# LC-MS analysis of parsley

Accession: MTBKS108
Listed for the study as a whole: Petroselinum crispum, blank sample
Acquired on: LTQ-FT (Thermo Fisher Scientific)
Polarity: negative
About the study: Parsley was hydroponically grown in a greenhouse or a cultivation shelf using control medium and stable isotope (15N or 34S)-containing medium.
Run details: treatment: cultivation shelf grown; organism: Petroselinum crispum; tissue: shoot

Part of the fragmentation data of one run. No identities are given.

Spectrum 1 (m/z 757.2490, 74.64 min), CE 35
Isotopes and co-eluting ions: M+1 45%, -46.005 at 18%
241.2906 / 83
256.1926 / 87
325.0883 / 60
340.4180 / 65
341.2880 / 67
367.3263 / 66
383.2114 / 116
395.0640 / 88
401.1582 / 90
501.6114 / 59
531.4318 / 440
545.1794 / 93
549.2561 / 182
563.1716 / 150
581.2671 / 999
627.6230 / 74
647.1823 / 122
685.6257 / 69
712.9672 / 431
717.9871 / 57
738.4055 / 105
739.4280 / 281

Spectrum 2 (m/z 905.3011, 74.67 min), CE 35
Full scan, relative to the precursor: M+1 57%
353.2140 / 46
875.3376 / 455
887.3685 / 999

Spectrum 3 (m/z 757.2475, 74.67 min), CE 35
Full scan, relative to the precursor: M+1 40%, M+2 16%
277.9603 / 88
293.1384 / 154
310.2556 / 136
322.1005 / 75
355.3172 / 74
383.1153 / 87
395.4715 / 184
401.1816 / 133
409.3811 / 70
441.2570 / 95
456.2406 / 106
531.1974 / 752
563.1024 / 117
567.2209 / 154
581.3773 / 999
598.7530 / 140
677.7795 / 178
711.3178 / 83
713.1508 / 83
720.8898 / 82
736.6220 / 150
739.2664 / 213

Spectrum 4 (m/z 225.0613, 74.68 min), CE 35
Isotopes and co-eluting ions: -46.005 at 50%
164.8802 / 50
179.0727 / 923
207.0087 / 999
208.9843 / 75

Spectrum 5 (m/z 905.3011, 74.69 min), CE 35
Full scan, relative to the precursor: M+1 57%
353.3590 / 74
875.2567 / 294
876.3687 / 450
887.2367 / 695
888.2816 / 999

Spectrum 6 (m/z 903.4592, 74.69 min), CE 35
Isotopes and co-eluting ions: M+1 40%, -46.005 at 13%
306.3496 / 501
339.3305 / 194
358.6648 / 195
439.5262 / 714
542.5952 / 159
563.1246 / 999
639.6746 / 448
641.4472 / 218
657.4964 / 200
811.5706 / 255
818.9656 / 218
823.2366 / 149
827.2676 / 208
840.4241 / 523
855.9954 / 539
857.5362 / 584
859.3536 / 335
871.1520 / 626
873.1519 / 541
884.6109 / 294
885.3141 / 267
886.1432 / 250

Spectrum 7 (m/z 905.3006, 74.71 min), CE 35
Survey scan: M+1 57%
353.1966 / 55
700.3143 / 42
875.4583 / 317
876.3937 / 406
887.2690 / 536
888.2644 / 999

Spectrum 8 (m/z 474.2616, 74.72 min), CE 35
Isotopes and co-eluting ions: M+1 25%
277.2585 / 999

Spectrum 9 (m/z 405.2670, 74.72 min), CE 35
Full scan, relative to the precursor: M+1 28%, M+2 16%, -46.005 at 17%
341.3730 / 226
359.2346 / 999
387.3629 / 114

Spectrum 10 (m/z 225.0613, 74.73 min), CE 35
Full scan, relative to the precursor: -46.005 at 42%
178.9975 / 999
207.1439 / 967
209.0318 / 47

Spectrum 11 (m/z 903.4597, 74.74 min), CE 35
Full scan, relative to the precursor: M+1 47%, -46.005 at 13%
329.4023 / 440
339.2862 / 145
355.1329 / 155
481.4368 / 459
531.6536 / 177
633.1864 / 398
693.6844 / 183
722.1064 / 193
759.5854 / 163
771.5946 / 243
788.5321 / 183
799.3105 / 259
840.5865 / 999
841.7247 / 178
843.1286 / 316
857.5158 / 168
859.1072 / 332
865.4382 / 930
866.8659 / 795
873.1779 / 291
875.7507 / 152
885.4358 / 853

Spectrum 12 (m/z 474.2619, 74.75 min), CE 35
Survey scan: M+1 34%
277.2570 / 999

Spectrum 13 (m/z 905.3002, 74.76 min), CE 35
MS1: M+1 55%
353.2616 / 57
354.3400 / 40
519.2631 / 51
875.2688 / 268
876.2540 / 593
887.2783 / 698
888.4128 / 999

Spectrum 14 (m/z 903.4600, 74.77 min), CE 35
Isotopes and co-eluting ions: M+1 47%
473.1920 / 574
497.4957 / 98
498.5134 / 206
545.1450 / 655
587.4279 / 668
591.2803 / 218
660.3120 / 375
669.0493 / 560
727.4768 / 205
729.5555 / 418
738.1696 / 999
748.8521 / 981
800.8038 / 197
827.4952 / 291
840.2585 / 197
867.2182 / 265
875.8456 / 771
885.0494 / 525
885.8069 / 218
886.4258 / 136

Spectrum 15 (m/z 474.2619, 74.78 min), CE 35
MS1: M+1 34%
277.3016 / 999
278.2864 / 209

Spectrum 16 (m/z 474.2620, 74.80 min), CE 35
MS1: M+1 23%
277.2305 / 999

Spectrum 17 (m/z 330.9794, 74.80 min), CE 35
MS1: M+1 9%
181.0377 / 121
234.9509 / 43
285.1570 / 95
313.2597 / 999
314.0974 / 43

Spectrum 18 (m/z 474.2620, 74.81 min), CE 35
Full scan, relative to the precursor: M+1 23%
277.2776 / 999
278.2445 / 172

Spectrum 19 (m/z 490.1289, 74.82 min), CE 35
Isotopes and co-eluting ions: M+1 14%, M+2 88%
454.1942 / 999

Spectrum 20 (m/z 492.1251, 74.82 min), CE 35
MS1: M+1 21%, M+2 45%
445.3509 / 41
454.2015 / 498
455.3216 / 285
456.2237 / 999

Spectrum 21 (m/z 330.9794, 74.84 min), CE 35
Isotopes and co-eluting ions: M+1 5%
181.0276 / 124
235.1096 / 110
245.8182 / 63
285.0757 / 158
287.1006 / 114
294.6945 / 43
303.3119 / 66
310.9832 / 79
312.3271 / 170
313.3776 / 999

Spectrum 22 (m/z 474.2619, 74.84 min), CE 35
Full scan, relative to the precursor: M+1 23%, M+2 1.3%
277.2844 / 999
278.2627 / 181

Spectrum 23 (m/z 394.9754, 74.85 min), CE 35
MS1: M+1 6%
331.0729 / 999

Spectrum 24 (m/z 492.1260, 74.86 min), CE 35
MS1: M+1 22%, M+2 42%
454.2790 / 489
455.4790 / 327
456.2243 / 999

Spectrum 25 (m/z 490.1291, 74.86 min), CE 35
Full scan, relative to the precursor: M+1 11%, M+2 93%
454.1969 / 999

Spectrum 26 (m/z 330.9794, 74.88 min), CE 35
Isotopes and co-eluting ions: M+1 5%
181.0753 / 76
235.0176 / 70
285.0861 / 122
313.1809 / 999

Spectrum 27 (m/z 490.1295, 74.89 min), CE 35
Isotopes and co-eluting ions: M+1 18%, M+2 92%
454.2160 / 999

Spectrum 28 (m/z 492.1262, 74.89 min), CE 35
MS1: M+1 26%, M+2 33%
454.2542 / 491
455.3667 / 368
456.2838 / 999

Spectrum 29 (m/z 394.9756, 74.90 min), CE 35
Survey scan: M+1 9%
331.0118 / 999

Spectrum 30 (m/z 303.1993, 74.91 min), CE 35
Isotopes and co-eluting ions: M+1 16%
285.2243 / 999

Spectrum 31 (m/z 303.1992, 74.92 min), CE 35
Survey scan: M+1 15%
285.2092 / 999

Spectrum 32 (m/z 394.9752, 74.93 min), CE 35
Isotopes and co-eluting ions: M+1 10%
331.0885 / 999

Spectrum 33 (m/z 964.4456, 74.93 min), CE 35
292.0687 / 52
308.0117 / 159
325.0915 / 72
408.2807 / 110
458.2704 / 184
476.3370 / 115
478.2291 / 105
585.2665 / 85
652.5889 / 96
688.5324 / 50
732.3925 / 217
801.7944 / 163
802.5180 / 218
820.2285 / 280
838.5807 / 115
845.6936 / 330
877.5685 / 186
885.4976 / 64
902.5300 / 540
920.6019 / 927
946.4792 / 999
960.6890 / 117

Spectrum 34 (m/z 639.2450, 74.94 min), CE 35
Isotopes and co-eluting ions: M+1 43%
531.0523 / 160
563.3685 / 932
595.3604 / 748
607.2418 / 999

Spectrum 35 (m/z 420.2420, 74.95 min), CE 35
152.9536 / 170
227.2517 / 286
281.3303 / 271
301.2238 / 152
302.2386 / 123
322.9683 / 191
325.3612 / 159
333.1686 / 168
335.0305 / 103
337.1092 / 109
339.3339 / 617
341.7376 / 273
348.1032 / 92
352.3471 / 90
357.3141 / 999
375.0551 / 514
377.7455 / 415
383.3517 / 139
386.3316 / 119
393.3078 / 236
403.2635 / 861
409.0329 / 90

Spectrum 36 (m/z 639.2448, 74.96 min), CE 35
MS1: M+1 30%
531.1451 / 88
563.3504 / 717
595.3891 / 678
607.2953 / 999

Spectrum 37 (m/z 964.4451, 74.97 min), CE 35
318.3613 / 54
458.3315 / 59
544.2820 / 84
670.4760 / 53
688.2482 / 68
714.4097 / 78
715.9302 / 48
720.6454 / 64
732.6525 / 73
802.4546 / 142
820.2905 / 156
833.4837 / 64
838.4412 / 120
843.4853 / 58
845.5479 / 203
858.4932 / 80
877.5970 / 277
886.3520 / 62
902.5919 / 578
920.4775 / 720
945.9712 / 80
946.5753 / 999

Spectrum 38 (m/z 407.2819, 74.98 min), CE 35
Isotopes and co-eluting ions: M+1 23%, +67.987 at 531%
311.0498 / 186
312.0780 / 49
361.3732 / 150
389.2925 / 999

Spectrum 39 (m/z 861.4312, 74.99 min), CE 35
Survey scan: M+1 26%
325.7703 / 230
366.2259 / 241
477.1920 / 231
522.9862 / 346
569.8743 / 368
605.5332 / 974
637.5336 / 240
745.3044 / 358
763.0735 / 446
787.9702 / 349
789.7737 / 294
799.6041 / 798
814.7245 / 897
817.5788 / 999
818.2599 / 465
820.0443 / 368
823.8123 / 570
825.5837 / 615
828.8993 / 517
841.7549 / 242
843.2191 / 580
843.9327 / 705

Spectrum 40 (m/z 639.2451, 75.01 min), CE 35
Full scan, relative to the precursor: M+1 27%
531.1378 / 54
563.3210 / 890
595.2867 / 609
607.3001 / 999

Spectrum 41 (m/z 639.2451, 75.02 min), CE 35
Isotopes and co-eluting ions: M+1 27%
563.5724 / 262
564.4538 / 875
595.2985 / 135
596.3595 / 741
607.5289 / 351
608.3814 / 999

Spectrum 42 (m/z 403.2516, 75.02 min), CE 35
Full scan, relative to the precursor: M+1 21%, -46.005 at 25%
185.1741 / 43
223.2136 / 43
294.2467 / 56
339.2960 / 735
356.6936 / 93
357.3138 / 999
359.1581 / 43
367.2824 / 91
371.1873 / 88
385.2865 / 284
397.4233 / 53

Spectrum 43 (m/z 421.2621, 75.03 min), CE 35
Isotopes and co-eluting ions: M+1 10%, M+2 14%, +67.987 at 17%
162.0944 / 102
178.9427 / 41
225.2875 / 54
227.9539 / 83
269.1249 / 74
291.2740 / 122
321.2032 / 60
325.2527 / 280
330.8761 / 47
337.3972 / 88
339.2161 / 469
341.2043 / 187
351.2412 / 222
357.3250 / 999
361.0841 / 181
371.2699 / 44
374.9922 / 862
377.3083 / 128
383.4142 / 166
386.1945 / 57
403.0873 / 241
403.9802 / 45

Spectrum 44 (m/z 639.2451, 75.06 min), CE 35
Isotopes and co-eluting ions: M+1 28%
563.3202 / 239
564.3388 / 889
595.4251 / 172
596.4100 / 562
607.3243 / 306
608.3094 / 999

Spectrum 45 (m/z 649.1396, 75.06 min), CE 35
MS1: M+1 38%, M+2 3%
185.2288 / 82
293.2177 / 70
319.3872 / 90
324.3130 / 74
341.2923 / 146
360.8121 / 111
383.1495 / 59
480.2308 / 99
509.3594 / 95
523.3679 / 60
535.4763 / 88
538.2084 / 106
566.2631 / 91
586.1551 / 72
587.4556 / 131
602.5745 / 217
604.3483 / 217
605.6760 / 131
606.4283 / 999
617.9294 / 81
631.4950 / 142
635.2635 / 67

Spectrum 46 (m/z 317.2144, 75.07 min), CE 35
289.1509 / 101
299.2839 / 999

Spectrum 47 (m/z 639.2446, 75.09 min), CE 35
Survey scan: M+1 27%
563.3793 / 260
564.3488 / 809
595.4598 / 287
596.3642 / 675
607.3069 / 377
608.2823 / 999

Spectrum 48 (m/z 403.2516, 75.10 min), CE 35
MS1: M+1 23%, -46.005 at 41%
233.0933 / 94
247.2309 / 40
294.1533 / 45
315.3068 / 63
329.2029 / 66
331.0918 / 65
339.2616 / 638
357.1526 / 999
359.1761 / 227
367.3100 / 48
374.9209 / 43
384.8164 / 232
385.4443 / 347
387.2278 / 49
388.8877 / 61
397.1298 / 57
399.3870 / 45

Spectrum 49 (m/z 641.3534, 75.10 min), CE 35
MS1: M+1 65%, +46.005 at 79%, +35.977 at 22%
211.1555 / 52
545.3179 / 72
563.6241 / 70
564.4385 / 44
565.3090 / 303
587.2787 / 48
595.1847 / 48
597.3080 / 363
609.3058 / 631
623.3984 / 999

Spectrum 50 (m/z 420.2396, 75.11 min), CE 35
138.9512 / 119
229.0688 / 109
239.2804 / 146
260.0508 / 136
275.0145 / 112
321.0944 / 96
325.3107 / 673
337.1823 / 192
339.2617 / 249
341.1888 / 208
357.2996 / 999
363.0413 / 143
374.7166 / 560
377.3395 / 308
379.3118 / 227
385.1884 / 114
386.1494 / 143
386.9250 / 107
401.3815 / 117
402.8478 / 629
406.3270 / 116
413.3400 / 149

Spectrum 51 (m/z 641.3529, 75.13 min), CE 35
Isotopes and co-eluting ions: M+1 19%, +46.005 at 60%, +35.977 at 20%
211.1654 / 70
564.4652 / 42
565.4671 / 389
581.8018 / 40
595.2910 / 67
597.3336 / 430
609.3775 / 521
623.4291 / 999

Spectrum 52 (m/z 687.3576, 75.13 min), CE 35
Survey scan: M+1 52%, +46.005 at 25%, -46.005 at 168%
216.9982 / 88
249.1036 / 73
293.1971 / 86
413.0938 / 100
456.4742 / 121
458.5161 / 107
461.3101 / 213
464.3709 / 209
467.5167 / 142
469.4061 / 84
505.4429 / 78
559.8705 / 131
579.2552 / 75
583.1002 / 73
603.0328 / 73
605.3739 / 82
641.3687 / 305
643.3951 / 432
650.9326 / 256
664.3109 / 151
668.3677 / 73
669.3029 / 999

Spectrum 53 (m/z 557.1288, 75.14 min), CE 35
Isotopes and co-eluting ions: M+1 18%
471.2604 / 90
507.5846 / 42
513.2441 / 999
539.2642 / 77

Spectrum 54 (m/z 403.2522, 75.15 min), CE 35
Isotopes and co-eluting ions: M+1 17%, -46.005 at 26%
221.1865 / 76
226.9614 / 46
231.2151 / 103
260.9665 / 60
289.1382 / 44
301.2887 / 69
331.2721 / 61
339.2693 / 999
346.1295 / 43
357.1173 / 905
357.9984 / 42
359.1405 / 147
367.0495 / 121
374.8658 / 98
385.2962 / 607
387.3585 / 82
395.4445 / 63
397.1386 / 114

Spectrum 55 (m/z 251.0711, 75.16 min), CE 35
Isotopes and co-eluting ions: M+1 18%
89.1222 / 78
124.0446 / 366
157.0361 / 57
169.1565 / 168
178.9940 / 81
205.8643 / 251
207.1623 / 999
207.9261 / 284
209.1890 / 478
210.1029 / 86
222.2331 / 552
222.9509 / 561
224.1343 / 83
233.2166 / 306

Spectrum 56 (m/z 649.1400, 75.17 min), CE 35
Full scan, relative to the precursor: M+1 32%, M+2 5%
391.3082 / 47
529.1236 / 47
546.9075 / 56
602.9332 / 107
605.3866 / 999
630.6844 / 70
631.5532 / 85

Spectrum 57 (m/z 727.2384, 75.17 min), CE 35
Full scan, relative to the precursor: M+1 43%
256.3106 / 44
295.1705 / 42
297.0938 / 47
341.1987 / 87
353.1936 / 109
355.2123 / 87
369.0123 / 47
371.2484 / 119
395.2462 / 67
409.1654 / 65
457.3118 / 62
489.1121 / 82
501.2232 / 605
515.1808 / 58
519.2446 / 173
533.2883 / 145
537.4155 / 54
551.3177 / 999
666.6033 / 48
680.3405 / 103
683.2382 / 124
709.3216 / 134

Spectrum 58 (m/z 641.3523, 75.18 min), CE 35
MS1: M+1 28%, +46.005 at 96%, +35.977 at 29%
564.8831 / 109
565.4874 / 166
597.2919 / 336
609.2351 / 419
623.4611 / 999

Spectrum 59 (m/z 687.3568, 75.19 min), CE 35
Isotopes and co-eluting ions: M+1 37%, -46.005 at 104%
387.2694 / 494
465.4787 / 271
483.5131 / 209
485.3328 / 201
525.2717 / 203
563.2512 / 143
571.6199 / 141
587.3699 / 144
598.8954 / 152
611.2949 / 445
615.2551 / 491
619.1805 / 171
634.1219 / 156
640.7899 / 952
641.6448 / 434
643.2864 / 483
669.3874 / 999
670.3583 / 309
672.0529 / 204
672.8976 / 211
678.3044 / 275
685.5402 / 156

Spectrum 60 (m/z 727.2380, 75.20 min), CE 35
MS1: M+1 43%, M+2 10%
297.1864 / 46
341.2405 / 76
353.1809 / 77
355.1637 / 52
371.1938 / 139
395.2281 / 76
409.0649 / 45
489.2698 / 55
501.2025 / 999
503.1920 / 40
515.3542 / 57
519.2581 / 106
533.0862 / 106
537.3794 / 165
551.3427 / 897
642.9063 / 52
683.3917 / 113
708.8851 / 136
709.5759 / 60

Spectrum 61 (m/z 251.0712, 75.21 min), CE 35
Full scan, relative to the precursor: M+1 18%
113.0546 / 52
124.9431 / 123
149.0986 / 73
160.9185 / 100
163.1917 / 163
174.0498 / 52
177.1311 / 65
179.1388 / 226
180.0862 / 141
186.9886 / 62
194.1217 / 132
206.0485 / 222
207.1423 / 999
208.0501 / 200
209.1501 / 152
213.9894 / 51
221.0549 / 91
222.0462 / 298
223.1634 / 738
233.2107 / 135
235.2034 / 104
236.2768 / 290

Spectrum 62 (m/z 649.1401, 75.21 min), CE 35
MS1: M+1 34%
602.9097 / 103
605.3782 / 999
613.6479 / 49
625.4866 / 49
631.2757 / 102

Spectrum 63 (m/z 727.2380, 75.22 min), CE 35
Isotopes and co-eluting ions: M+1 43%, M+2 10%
309.3768 / 65
311.1043 / 52
341.2755 / 53
353.1987 / 89
355.1774 / 48
371.1826 / 88
395.2762 / 133
396.2737 / 46
409.2283 / 99
489.1997 / 45
501.2225 / 999
502.2523 / 261
515.1990 / 62
519.2777 / 220
533.1476 / 103
537.2533 / 111
551.2623 / 826
552.2329 / 213
683.2032 / 134
684.3760 / 63
709.2414 / 208
710.2118 / 52
